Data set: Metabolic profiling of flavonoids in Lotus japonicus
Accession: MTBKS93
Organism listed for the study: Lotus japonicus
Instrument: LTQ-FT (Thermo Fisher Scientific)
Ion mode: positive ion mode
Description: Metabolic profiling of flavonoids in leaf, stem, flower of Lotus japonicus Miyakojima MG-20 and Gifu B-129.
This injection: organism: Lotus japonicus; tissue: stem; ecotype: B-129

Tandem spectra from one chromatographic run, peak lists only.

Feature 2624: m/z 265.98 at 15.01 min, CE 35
- above 70% of base peak: 249.04

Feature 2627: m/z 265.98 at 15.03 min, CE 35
- above 70% of base peak: 249.13

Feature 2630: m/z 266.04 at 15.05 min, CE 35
- above 70% of base peak: 249.02

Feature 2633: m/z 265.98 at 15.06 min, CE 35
- above 70% of base peak: 249.03

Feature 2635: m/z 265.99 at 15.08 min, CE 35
- above 70% of base peak: 249.02

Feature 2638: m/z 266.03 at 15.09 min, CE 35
- above 70% of base peak: 249.05
- below 10%: 150.08

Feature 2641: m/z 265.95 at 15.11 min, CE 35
- above 70% of base peak: 249.06
- below 10%: 150.05

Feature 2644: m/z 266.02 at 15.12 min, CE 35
- above 70% of base peak: 249.07
- below 10%: 150.11

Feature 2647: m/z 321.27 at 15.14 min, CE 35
- above 70% of base peak: 130.04,256.60
- 30-70%: 257.35,312.64
- 10-30%: 289.60
- below 10%: 131.15,193.20,231.01,238.65,247.71,280.74,290.54,303.09,313.86

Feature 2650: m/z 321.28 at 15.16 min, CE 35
- above 70% of base peak: 130.04,256.57
- 30-70%: 257.34,289.78,312.50
- 10-30%: 247.67,313.23
- below 10%: 131.08,238.80,276.53,280.62,290.79

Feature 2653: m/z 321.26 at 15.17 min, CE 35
- above 70% of base peak: 130.01,256.76
- 30-70%: 312.45
- 10-30%: 257.66,289.80,313.32
- below 10%: 131.13,238.57,247.73,280.68,303.38

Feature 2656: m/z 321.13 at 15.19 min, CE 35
- above 70% of base peak: 130.01,256.69
- 30-70%: 312.48
- 10-30%: 257.75,289.80,313.40
- below 10%: 131.09,247.76,276.69,280.71,303.37

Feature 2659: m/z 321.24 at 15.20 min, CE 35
- above 70% of base peak: 256.64
- 30-70%: 130.09,312.67
- 10-30%: 257.67,289.54,312.02
- below 10%: 247.62,276.48,280.68,290.43,313.72

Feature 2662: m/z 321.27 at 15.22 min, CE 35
- above 70% of base peak: 130.10,256.72
- 30-70%: 289.68,312.51
- 10-30%: 247.79,313.31
- below 10%: 238.67,257.75,280.79

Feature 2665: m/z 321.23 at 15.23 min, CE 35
- above 70% of base peak: 130.03,256.70
- 30-70%: 312.55
- 10-30%: 257.74,289.68
- below 10%: 131.08,238.75,247.70,276.60,280.82,290.66,313.46

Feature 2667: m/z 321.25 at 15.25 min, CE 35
- above 70% of base peak: 130.11,256.54,312.67
- 30-70%: 257.25,289.62
- below 10%: 131.05,230.96,238.82,247.67,258.16,280.67,313.64

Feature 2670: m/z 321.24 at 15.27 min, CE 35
- above 70% of base peak: 130.07,256.66,312.52
- 30-70%: 289.72
- below 10%: 131.12,247.57,257.62,276.57,280.54,313.57

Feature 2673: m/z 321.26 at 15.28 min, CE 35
- above 70% of base peak: 130.05,256.68
- 30-70%: 312.48
- 10-30%: 247.72,257.70,289.72
- below 10%: 131.10,238.64,276.41,280.93,290.66,313.16,313.80

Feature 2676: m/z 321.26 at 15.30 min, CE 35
- above 70% of base peak: 256.74
- 30-70%: 130.02,312.52
- 10-30%: 247.85,289.60
- below 10%: 131.09,257.75,290.41,313.38

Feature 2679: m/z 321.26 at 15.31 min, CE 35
- above 70% of base peak: 130.05,256.64
- 30-70%: 312.55
- 10-30%: 289.69
- below 10%: 231.14,238.65,247.46,257.79

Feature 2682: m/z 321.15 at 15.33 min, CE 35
- above 70% of base peak: 129.99,256.73
- 30-70%: 312.44
- 10-30%: 289.68,313.33
- below 10%: 247.60,257.61,280.51

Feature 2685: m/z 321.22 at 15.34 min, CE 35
- above 70% of base peak: 130.00,256.74
- 30-70%: 312.47
- 10-30%: 257.78,289.63,313.33
- below 10%: 131.01,198.14,231.08,238.50,247.70,290.27,303.18

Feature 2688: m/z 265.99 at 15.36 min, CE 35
- above 70% of base peak: 249.12
- 10-30%: 150.13

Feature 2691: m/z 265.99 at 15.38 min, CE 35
- above 70% of base peak: 249.08
- below 10%: 150.12

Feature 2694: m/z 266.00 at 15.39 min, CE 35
- above 70% of base peak: 249.05
- below 10%: 150.15

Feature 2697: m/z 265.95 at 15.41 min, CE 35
- above 70% of base peak: 249.00
- below 10%: 150.04

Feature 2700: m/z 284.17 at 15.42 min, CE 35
- above 70% of base peak: 240.16
- 10-30%: 194.23,196.18,201.12,238.19,241.28,266.11
- below 10%: 152.14,157.06,222.14

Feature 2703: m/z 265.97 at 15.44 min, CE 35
- above 70% of base peak: 249.03

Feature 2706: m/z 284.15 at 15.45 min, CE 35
- above 70% of base peak: 240.21
- 10-30%: 194.11,196.14,201.12,238.16,241.20,266.11
- below 10%: 222.27,239.47

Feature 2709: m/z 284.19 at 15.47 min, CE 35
- above 70% of base peak: 240.11
- 10-30%: 194.11,196.14,201.21,222.10,238.11,241.15,266.17

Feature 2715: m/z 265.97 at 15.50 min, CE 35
- above 70% of base peak: 249.02

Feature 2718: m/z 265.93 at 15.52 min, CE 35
- above 70% of base peak: 249.14

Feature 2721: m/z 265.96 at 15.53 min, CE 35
- above 70% of base peak: 249.04

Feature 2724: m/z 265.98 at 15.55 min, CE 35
- above 70% of base peak: 249.09

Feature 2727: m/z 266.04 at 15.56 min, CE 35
- above 70% of base peak: 249.13

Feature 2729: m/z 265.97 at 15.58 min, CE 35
- above 70% of base peak: 249.01

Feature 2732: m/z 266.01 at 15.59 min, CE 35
- above 70% of base peak: 249.01

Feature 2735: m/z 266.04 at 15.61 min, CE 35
- above 70% of base peak: 249.13

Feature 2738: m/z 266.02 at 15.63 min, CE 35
- above 70% of base peak: 249.14
- below 10%: 248.51

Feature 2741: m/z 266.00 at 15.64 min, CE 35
- above 70% of base peak: 249.10

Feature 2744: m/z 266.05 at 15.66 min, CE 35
- above 70% of base peak: 249.05

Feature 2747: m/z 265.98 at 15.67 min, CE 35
- above 70% of base peak: 249.07

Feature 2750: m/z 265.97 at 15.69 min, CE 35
- above 70% of base peak: 249.03

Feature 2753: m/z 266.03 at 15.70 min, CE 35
- above 70% of base peak: 249.05

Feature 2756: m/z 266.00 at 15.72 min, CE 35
- above 70% of base peak: 249.01

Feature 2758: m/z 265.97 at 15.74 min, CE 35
- above 70% of base peak: 249.03

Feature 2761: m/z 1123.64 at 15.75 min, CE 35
- above 70% of base peak: 1065.57
- 30-70%: 1066.61
- 10-30%: 1067.63,1105.63,1106.63
- below 10%: 994.51,1095.58,1107.63

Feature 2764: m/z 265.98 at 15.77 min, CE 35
- above 70% of base peak: 249.08

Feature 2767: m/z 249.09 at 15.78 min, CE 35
- above 70% of base peak: 172.97
- 30-70%: 114.95
- 10-30%: 117.00
- below 10%: 100.98,174.00,175.00,231.08

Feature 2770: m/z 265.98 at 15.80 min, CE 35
- above 70% of base peak: 249.14

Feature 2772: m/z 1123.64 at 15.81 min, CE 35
- above 70% of base peak: 1065.66
- 30-70%: 1066.66
- 10-30%: 1067.70,1105.62,1106.64
- below 10%: 994.63,1107.75

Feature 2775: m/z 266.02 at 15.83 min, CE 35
- above 70% of base peak: 249.09

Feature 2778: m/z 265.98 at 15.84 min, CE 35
- above 70% of base peak: 249.15

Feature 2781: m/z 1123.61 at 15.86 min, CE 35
- above 70% of base peak: 1065.62
- 30-70%: 1066.64
- 10-30%: 1067.73,1105.61,1106.66
- below 10%: 994.57,1107.75

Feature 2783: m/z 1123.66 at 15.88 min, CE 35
- above 70% of base peak: 1065.61
- 30-70%: 1066.65
- 10-30%: 1067.59,1105.67,1106.73
- below 10%: 994.62,995.67,1107.85

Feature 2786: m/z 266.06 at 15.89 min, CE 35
- above 70% of base peak: 249.08

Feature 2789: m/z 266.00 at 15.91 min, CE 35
- above 70% of base peak: 249.05

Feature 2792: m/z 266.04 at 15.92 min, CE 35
- above 70% of base peak: 249.08

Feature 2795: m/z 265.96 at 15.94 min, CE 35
- above 70% of base peak: 249.13

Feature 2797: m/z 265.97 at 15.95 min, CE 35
- above 70% of base peak: 249.03

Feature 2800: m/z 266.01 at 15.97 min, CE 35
- above 70% of base peak: 249.04

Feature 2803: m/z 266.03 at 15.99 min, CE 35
- above 70% of base peak: 249.09

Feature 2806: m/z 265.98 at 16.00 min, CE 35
- above 70% of base peak: 249.06

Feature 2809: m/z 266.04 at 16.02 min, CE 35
- above 70% of base peak: 249.03

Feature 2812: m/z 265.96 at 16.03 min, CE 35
- above 70% of base peak: 249.08

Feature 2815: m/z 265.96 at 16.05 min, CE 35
- above 70% of base peak: 249.08

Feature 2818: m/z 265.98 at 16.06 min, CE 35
- above 70% of base peak: 249.11

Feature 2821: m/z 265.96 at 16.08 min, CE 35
- above 70% of base peak: 249.07

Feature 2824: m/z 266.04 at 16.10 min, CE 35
- above 70% of base peak: 249.05

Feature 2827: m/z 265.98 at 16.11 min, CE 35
- above 70% of base peak: 249.06

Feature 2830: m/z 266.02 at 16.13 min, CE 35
- above 70% of base peak: 249.09

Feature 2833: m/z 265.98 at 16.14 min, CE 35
- above 70% of base peak: 249.12

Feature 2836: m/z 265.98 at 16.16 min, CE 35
- above 70% of base peak: 249.04

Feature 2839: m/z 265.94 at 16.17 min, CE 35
- above 70% of base peak: 249.05
